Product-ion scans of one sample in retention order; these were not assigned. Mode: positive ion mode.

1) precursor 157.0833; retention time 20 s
72.9368	999
98.9761	564
130.0639	182
67.9360	152
116.9848	152
74.9828	137
126.9359	137
88.9932	130
84.9419	123
113.9631	123
67.0534	119
56.9414	111
100.9937	111
116.9460	111
71.9500	108
84.9601	104
97.0644	104
88.9690	100
111.9891	97
70.9574	93
100.9488	85
136.9771	85

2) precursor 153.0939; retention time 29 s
72.9370	999
78.9837	479
67.9346	240
77.0373	184
112.9894	168
70.9418	145
142.9549	125
56.9643	107
69.9386	92
90.9489	87
133.9225	84
96.9969	82
116.9375	82
66.0449	76
96.0832	74
116.0030	74
110.9720	69
81.0332	64
115.9184	64
113.9725	61
71.9526	59
75.9432	59

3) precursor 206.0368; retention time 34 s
113.9863	999
84.9599	496
167.9771	459
95.0844	397
149.0187	348
118.9411	279
126.9499	267
88.9527	242
125.9618	242
179.1050	236
94.0278	230
119.9663	230
100.9418	223
115.9599	223
183.9944	223
131.0159	211
63.0022	205
150.0268	205
128.9871	192
187.0455	192
196.8973	192
193.0922	186

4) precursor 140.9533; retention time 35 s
98.9759	999
84.9597	910
97.9685	583
81.0701	284
71.9293	210
113.9630	188
104.0090	181
118.9402	142
101.9769	139
122.0210	139
56.9520	135
100.9335	135
60.9896	128
67.9351	121
74.0630	121
55.9350	117
73.0646	117
98.0916	117
116.0163	117
85.9440	114
96.0773	114
126.9656	114

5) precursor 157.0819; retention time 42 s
72.9365	999
98.9753	613
78.9965	254
55.9344	241
91.0553	200
69.9353	182
103.0528	164
128.9359	150
138.9521	150
65.9390	145
70.9586	141
90.9792	141
83.9291	136
132.9582	132
60.9859	127
71.0356	127
84.9610	127
154.9091	127
67.9339	118
69.9564	118
113.9595	118
81.0596	114

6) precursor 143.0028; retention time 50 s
84.9600	999
98.9752	648
97.9690	427
56.9416	219
67.9342	195
113.9636	187
100.9320	180
122.0187	172
116.9887	151
96.0789	140
118.9425	140
62.9817	138
128.9386	135
140.0664	133
72.9360	130
88.0393	125
116.0685	114
104.0132	109
60.9874	99
99.9340	99
131.9625	94
114.0885	88

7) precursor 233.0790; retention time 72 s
84.9599	999
97.9928	366
113.9874	322
144.9600	205
100.9921	195
156.9705	190
86.9462	185
128.9619	180
152.9917	180
100.9684	175
106.9919	175
132.9601	175
143.0480	175
168.9223	175
70.9562	166
97.0058	156
98.9429	151
158.9306	151
167.9134	151
186.0727	151
112.9922	146
182.9030	141

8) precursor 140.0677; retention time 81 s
98.9749	999
84.9589	659
78.9837	627
56.9414	462
71.9520	414
70.9586	313
60.9750	260
56.9652	244
55.9353	234
106.9620	197
67.9391	186
78.0328	175
81.0575	159
116.9856	159
60.9558	154
113.9656	154
71.9292	138
118.9420	133
112.0202	128
79.9912	122
83.9331	122
93.0679	117

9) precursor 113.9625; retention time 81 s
72.9367	999
74.9357	173
56.9653	133
76.9292	118
71.9282	106
78.0383	100
98.0974	82
87.0867	79
55.9345	73
112.0754	67
98.9737	64
74.0220	61
57.9357	58
81.0585	54
61.9951	27

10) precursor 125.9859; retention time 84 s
84.9589	999
103.0399	205
87.0015	192
77.0403	176
115.9628	176
115.9392	167
95.0490	159
81.9370	150
114.0429	146
99.9455	134
68.0374	130
88.9826	125
56.9665	117
124.0710	117
124.0941	117
99.0317	113
101.9464	100
107.0855	100
98.9751	96
113.9648	96
88.9704	88
102.9634	79

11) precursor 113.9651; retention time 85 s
72.9370	999
56.9632	342
103.9417	212
72.9539	186
69.0749	181
71.9408	155
58.9601	150
96.9955	140
55.9357	135
70.9427	129
74.9400	129
68.9617	109
73.9382	93
79.0528	93
71.9274	83
77.0829	52

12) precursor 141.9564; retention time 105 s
84.9599	999
98.9747	618
96.0787	221
72.9367	162
97.9690	122
90.9874	118
102.9702	116
101.9463	105
126.9693	103
56.9650	101
118.9410	101
113.9608	97
56.9428	91
124.0734	85
55.9341	77
76.9795	77
136.9563	75
99.9375	73
81.0564	71
71.9294	69
95.9720	69
74.9500	67

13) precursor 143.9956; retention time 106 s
84.9593	999
97.9695	194
72.9369	126
105.0376	115
140.9517	91
71.9290	69
74.9529	69
68.9430	62
118.9417	62
128.9394	62
71.0493	58
56.9424	55
112.0015	55
104.0103	54
115.9805	52
136.0047	52
96.0440	51
97.0644	51
100.1111	51
100.9329	50
114.9456	50
73.0635	48

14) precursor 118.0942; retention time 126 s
78.9849	999
70.9411	377
78.0228	377
61.9263	351
96.9939	342
59.0791	307
115.9688	289
83.9747	254
71.9267	228
102.0930	228
81.0682	219
88.9884	202
74.9505	193
115.0101	193
70.9623	184
75.0257	184
109.9394	166
76.9268	114

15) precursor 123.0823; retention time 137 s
72.9370	999
81.9372	807
70.9426	233
99.9451	219
100.9430	219
107.0723	212
71.9279	205
74.9349	205
54.9362	198
65.0273	192
57.9369	185
78.0352	178
109.9418	164
67.9520	150
79.9434	110
80.0494	110
83.9369	110
63.9319	62

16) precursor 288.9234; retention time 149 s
157.0838	999
287.1100	226
158.0859	216
191.0324	216
188.9838	207
166.9571	198
151.9553	189
193.0312	184
141.1085	175
225.9299	175
287.1626	175
174.9750	170
220.9784	170
141.9899	166
175.0284	166
198.9694	166
256.9256	166
84.9577	157
150.9408	157
250.9698	157
244.9558	147
192.9836	143

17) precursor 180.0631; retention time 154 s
97.9687	999
84.9589	609
98.9766	575
55.9367	244
71.9294	212
116.9860	206
101.9476	200
72.9365	197
116.9307	194
89.0383	184
76.9283	165
99.9363	162
96.9371	150
69.9313	144
56.9421	137
92.8988	137
123.0417	134
58.9689	128
74.9526	119
131.9742	119
134.9408	119
106.0108	112

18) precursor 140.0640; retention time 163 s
98.9748	999
84.9594	714
140.0670	280
78.9841	274
116.9873	250
67.9347	229
97.9704	195
113.9635	190
55.9339	161
71.9518	148
72.9361	145
95.0476	127
111.9508	127
81.0556	111
83.9276	111
112.9570	111
131.9677	92
96.9982	87
117.9467	87
127.9398	79
100.9329	76
71.9284	74

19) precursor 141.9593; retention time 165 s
84.9598	999
98.9748	634
97.9680	256
140.0703	239
113.9630	163
116.9865	160
118.9422	136
112.9572	95
100.9722	85
56.9640	70
71.0607	68
83.9768	68
105.0386	63
97.0829	58
128.9456	58
73.9318	57
122.0221	55
67.9345	54
102.9672	54
127.9403	52
134.9966	52
101.9507	51

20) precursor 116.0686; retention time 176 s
72.9372	999
57.9335	188
79.0546	148
78.9877	143
90.9479	134
56.9638	129

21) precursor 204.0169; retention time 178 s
84.9593	999
113.9849	410
105.0299	254
72.9365	242
82.9796	222
141.9713	203
55.9354	199
97.9699	180
125.0330	168
116.9753	152
117.0564	140
96.0344	137
60.9860	129
115.9449	129
129.0633	129
73.9525	125
86.9449	125
100.9958	125
116.9980	125
115.9958	117
74.9496	109
102.9682	109

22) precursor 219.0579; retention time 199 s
143.0383	999
173.0486	566
112.0171	506
125.0284	506
114.9838	500
131.0016	473
158.9724	473
191.0593	473
100.9920	466
162.9261	373
148.9856	360
113.9872	353
125.9860	346
135.0059	346
217.1051	326
149.9981	293
131.0160	286
196.9178	266
143.0000	253
95.0464	246
163.0379	246
178.1230	246

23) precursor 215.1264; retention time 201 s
84.9594	999
90.9035	497
98.9761	303
132.9613	282
102.9779	241
72.9361	235
119.0871	235
111.0143	225
71.9534	204
176.9825	204
79.0545	183
131.9291	183
145.0174	183
156.9598	183
143.0366	178
68.9422	173
155.0018	173
158.9706	173
174.9053	173
111.0452	167
161.0122	167
55.9384	162

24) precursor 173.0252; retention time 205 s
84.9588	999
131.9301	426
147.9700	357
72.9330	252
90.9033	252
106.9917	219
131.9993	215
161.9466	199
116.9730	195
113.9874	191
72.9882	183
97.9904	183
148.9718	183
101.9789	179
116.9296	179
88.9593	158
130.0251	158
146.0584	154
150.0210	154
109.1000	146
113.9625	146
96.9375	142

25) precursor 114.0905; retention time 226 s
72.9365	999
55.9356	182
70.9801	173
71.9274	169
105.0425	151
71.9520	142
69.0702	138
71.9824	107
90.9474	107
70.9678	98
57.9348	80
82.8903	40

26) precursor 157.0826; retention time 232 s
72.9368	999
98.9749	846
74.9319	245
56.9641	241
116.9868	180
116.9325	168
96.0350	161
99.0004	157
123.0129	153
72.9854	142
71.9524	126
74.9524	126
118.9402	126
78.9836	122
103.0559	122
60.9872	119
101.9495	115
113.9622	115
70.9571	111
140.9521	107
71.0473	100
117.9317	100

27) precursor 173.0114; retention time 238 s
84.9593	999
113.9856	679
128.9865	533
147.9689	528
98.9746	493
72.9368	484
100.9910	426
156.9602	400
131.9324	395
106.9901	315
90.9036	262
134.9420	231
139.9799	231
88.9522	226
133.9279	222
133.0560	218
146.9985	195
102.9722	191
56.9618	182
108.0331	182
152.9556	169
132.0000	164

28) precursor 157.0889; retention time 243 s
72.9361	999
98.9750	616
56.9644	412
55.9339	372
110.9734	233
73.9391	200
88.9792	153
70.9574	150
85.0343	146
116.9875	142
142.9531	131
74.9361	128
102.9489	128
84.9608	124
128.0520	124
71.9297	120
90.9474	120
91.9437	120
67.9352	117
84.9975	102
96.9385	102
154.0543	102

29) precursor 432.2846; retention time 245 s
89.0596	999
133.0831	407
309.0663	223
143.0358	180
301.1462	163
308.9653	163
253.9148	154
299.9093	154
307.0273	154
320.9316	154
174.1301	150
200.8753	150
262.9785	150
202.0260	146
218.8809	146
130.9980	141
271.8637	141
168.0289	137
257.0096	137
428.0468	137
254.9669	133
344.8649	133

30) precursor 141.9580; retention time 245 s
98.9754	999
84.9595	741
104.0083	218
67.9353	198
122.0206	176
74.9517	171
116.9864	138
81.0673	134
98.9621	129
100.9308	116
72.9364	114
101.9490	114
62.9282	109
62.9816	100
118.9673	87
80.9906	85
77.0370	78
99.9364	71
56.9413	69
99.9501	64
131.9711	64
58.0645	60

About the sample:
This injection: run type: blank
Title: 20200311 Pseudomonas psychrophila sp JB418 MS2
